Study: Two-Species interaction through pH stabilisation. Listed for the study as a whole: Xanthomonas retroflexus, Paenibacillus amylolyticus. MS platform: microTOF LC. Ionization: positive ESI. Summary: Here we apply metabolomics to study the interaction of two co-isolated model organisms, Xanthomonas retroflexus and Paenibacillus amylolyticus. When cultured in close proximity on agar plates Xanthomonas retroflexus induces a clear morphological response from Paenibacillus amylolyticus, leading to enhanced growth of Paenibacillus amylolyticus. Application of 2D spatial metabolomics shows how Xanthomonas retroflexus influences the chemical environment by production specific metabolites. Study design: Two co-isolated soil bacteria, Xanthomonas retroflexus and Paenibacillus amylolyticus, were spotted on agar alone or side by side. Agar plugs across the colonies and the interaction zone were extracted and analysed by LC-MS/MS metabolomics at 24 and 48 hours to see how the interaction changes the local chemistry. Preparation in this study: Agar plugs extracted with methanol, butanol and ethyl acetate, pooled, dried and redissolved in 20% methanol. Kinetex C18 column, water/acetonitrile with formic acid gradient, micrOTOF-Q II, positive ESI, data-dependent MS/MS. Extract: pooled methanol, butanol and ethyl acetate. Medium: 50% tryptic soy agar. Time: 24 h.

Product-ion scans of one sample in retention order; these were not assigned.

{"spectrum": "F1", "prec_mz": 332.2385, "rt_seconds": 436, "ions": {"230.1644": 4, "244.1831": 5, "258.1647": 10, "270.1965": 7, "271.2048": 7, "286.2264": 52, "287.2309": 14, "314.2204": 100, "315.2239": 30, "316.2240": 5}}

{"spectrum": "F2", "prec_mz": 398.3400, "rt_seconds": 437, "ions": {"98.0830": 5, "128.0891": 5, "138.1486": 13, "166.1382": 6, "184.1480": 23, "212.1421": 4, "230.1502": 5, "352.3277": 100, "353.3305": 26, "354.3354": 4}}

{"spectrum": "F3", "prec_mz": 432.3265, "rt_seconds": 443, "ions": {"119.0939": 5, "172.1285": 16, "200.1233": 14, "218.1319": 41, "219.1357": 8, "246.1249": 12, "264.1362": 5, "386.3133": 100, "387.3162": 33}}

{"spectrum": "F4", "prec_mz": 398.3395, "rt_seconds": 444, "ions": {"138.1469": 17, "166.1423": 8, "184.1501": 41, "185.1558": 5, "212.1421": 12, "230.1541": 7, "352.3303": 100, "353.3330": 27}}

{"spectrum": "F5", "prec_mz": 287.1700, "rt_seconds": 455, "ions": {"180.0966": 100, "181.1006": 21, "195.1054": 3, "197.1216": 4, "198.1302": 13, "271.1315": 3}}

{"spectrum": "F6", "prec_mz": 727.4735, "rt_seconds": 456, "ions": {"727.4594": 100}}

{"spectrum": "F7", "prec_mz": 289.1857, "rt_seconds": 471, "ions": {"180.0970": 8, "181.0988": 2, "182.1106": 8, "183.1182": 7, "197.1219": 26, "198.1294": 100, "199.1323": 15}}

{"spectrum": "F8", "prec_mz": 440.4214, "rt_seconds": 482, "ions": {"102.1138": 5, "283.2729": 58, "284.2762": 16, "300.2973": 18, "301.3031": 3, "340.3277": 100, "341.3313": 27, "342.3359": 3, "440.4149": 20}}

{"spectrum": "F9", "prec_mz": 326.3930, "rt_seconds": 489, "ions": {"184.2192": 18, "186.2369": 100}}

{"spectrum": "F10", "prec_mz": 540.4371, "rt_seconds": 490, "ions": {"102.1133": 4, "123.1386": 4, "283.2718": 27, "284.2761": 5, "300.2994": 3, "340.3281": 100, "341.3304": 23, "366.3414": 6}}

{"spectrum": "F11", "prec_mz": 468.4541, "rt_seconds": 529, "ions": {"102.1139": 6, "311.3036": 67, "312.3084": 14, "328.3292": 12, "329.3343": 3, "368.3588": 100, "369.3630": 21, "370.3644": 3, "412.3841": 2}}

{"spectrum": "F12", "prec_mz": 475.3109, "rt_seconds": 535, "ions": {"251.0567": 100, "252.0611": 11, "269.0674": 2, "307.1173": 91, "308.1196": 18, "363.1767": 63, "364.1801": 16}}

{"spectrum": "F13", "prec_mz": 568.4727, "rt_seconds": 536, "ions": {"102.1145": 4, "123.1383": 4, "311.3013": 26, "312.3060": 6, "328.3267": 3, "368.3563": 100, "369.3617": 21, "370.3618": 3, "394.3700": 5}}

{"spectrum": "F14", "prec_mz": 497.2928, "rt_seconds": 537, "ions": {"385.1488": 10, "441.2162": 100, "442.2194": 30}}

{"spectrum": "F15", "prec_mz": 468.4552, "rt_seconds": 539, "ions": {"102.1141": 9, "311.3037": 55, "312.3065": 16, "328.3303": 17, "368.3582": 100, "369.3643": 23, "370.3631": 5}}

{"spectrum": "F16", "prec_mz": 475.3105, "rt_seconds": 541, "ions": {"251.0575": 100, "252.0624": 11, "307.1170": 94, "308.1211": 19, "363.1762": 64, "364.1813": 15, "419.2360": 2}}

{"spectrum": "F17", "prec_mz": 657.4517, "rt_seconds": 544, "ions": {"163.1259": 12, "203.1205": 12, "259.1782": 100, "260.1806": 17, "267.1327": 64, "268.1382": 11, "323.1939": 60, "324.1940": 16, "415.1761": 20, "471.2361": 13}}

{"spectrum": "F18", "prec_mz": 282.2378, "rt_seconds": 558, "ions": {"106.0848": 3, "133.1087": 2, "134.1157": 100, "135.1192": 7, "210.1400": 26, "211.1481": 34, "212.1485": 3, "224.1553": 3}}

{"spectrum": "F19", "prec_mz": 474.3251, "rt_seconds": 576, "ions": {"250.0740": 36, "251.0755": 5, "306.1339": 79, "307.1360": 15, "362.1950": 100, "363.1953": 27, "364.1983": 3, "418.2537": 11, "419.2515": 4}}

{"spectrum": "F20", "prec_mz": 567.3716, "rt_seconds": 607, "ions": {"142.0948": 4, "157.1180": 40, "219.1868": 31, "251.1528": 16, "307.2128": 34, "308.2179": 6, "363.2733": 100, "364.2762": 20, "513.3714": 9, "567.3649": 12}}

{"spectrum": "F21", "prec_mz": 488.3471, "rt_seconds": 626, "ions": {"249.0786": 10, "305.1402": 29, "306.1460": 4, "361.1990": 100, "362.2017": 16, "417.2586": 32, "418.2632": 8, "473.3182": 6}}

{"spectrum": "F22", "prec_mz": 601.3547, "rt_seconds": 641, "ions": {"375.2060": 22, "599.3286": 100}}

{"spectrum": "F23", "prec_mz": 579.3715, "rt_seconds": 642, "ions": {"315.1238": 8, "337.1083": 13, "393.1672": 31, "394.1684": 7, "449.2257": 100, "450.2277": 28, "465.2214": 15, "505.2866": 77, "506.2875": 23, "579.3692": 6}}

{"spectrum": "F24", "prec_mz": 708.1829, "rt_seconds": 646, "ions": {"223.0760": 35, "299.0715": 62, "300.0714": 51, "301.0668": 59, "355.0755": 61, "356.0776": 62, "357.0739": 100, "358.0768": 65, "360.0374": 35, "361.0335": 41}}

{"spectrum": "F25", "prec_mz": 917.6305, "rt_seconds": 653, "ions": {"203.1179": 5, "259.1800": 100, "260.1841": 20, "415.1805": 21, "416.1798": 4, "471.2373": 17, "472.2475": 5, "527.3039": 14, "528.3045": 4}}

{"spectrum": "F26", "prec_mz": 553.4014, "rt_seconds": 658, "ions": {"550.6261": 76, "551.3760": 100, "551.6282": 48}}

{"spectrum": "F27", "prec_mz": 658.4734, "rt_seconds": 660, "ions": {"154.1782": 37, "182.2034": 4, "200.1786": 100, "201.1819": 17}}

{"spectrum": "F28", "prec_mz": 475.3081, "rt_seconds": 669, "ions": {"251.0583": 94, "252.0619": 10, "307.1186": 100, "308.1226": 18, "325.1292": 3, "363.1766": 62, "364.1796": 17, "365.1873": 3}}

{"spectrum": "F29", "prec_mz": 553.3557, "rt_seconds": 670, "ions": {"369.2110": 3, "441.2160": 18, "442.2220": 5, "497.2802": 100, "498.2838": 27, "499.2853": 4, "550.6316": 6, "551.6348": 3}}

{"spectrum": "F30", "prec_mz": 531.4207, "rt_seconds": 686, "ions": {"105.0225": 100, "177.0364": 9, "195.0468": 5, "273.2001": 14, "345.2149": 21, "346.2137": 9}}

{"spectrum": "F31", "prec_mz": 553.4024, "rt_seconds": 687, "ions": {"263.2081": 4, "312.1819": 3, "313.1888": 100, "314.1927": 17, "315.1878": 4, "550.6261": 3}}

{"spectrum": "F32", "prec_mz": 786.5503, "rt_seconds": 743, "ions": {"123.1109": 23, "124.1080": 100, "125.1056": 13, "439.2032": 9, "495.2684": 28, "496.2682": 9, "551.3282": 35, "552.3306": 10, "607.3937": 24, "608.3885": 12}}

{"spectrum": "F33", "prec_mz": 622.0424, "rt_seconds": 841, "ions": {"331.9705": 3, "393.9803": 5, "413.9877": 3, "455.9978": 4, "476.0050": 4, "477.9996": 6, "540.0167": 18, "541.0157": 2, "558.0259": 5, "622.0423": 100}}
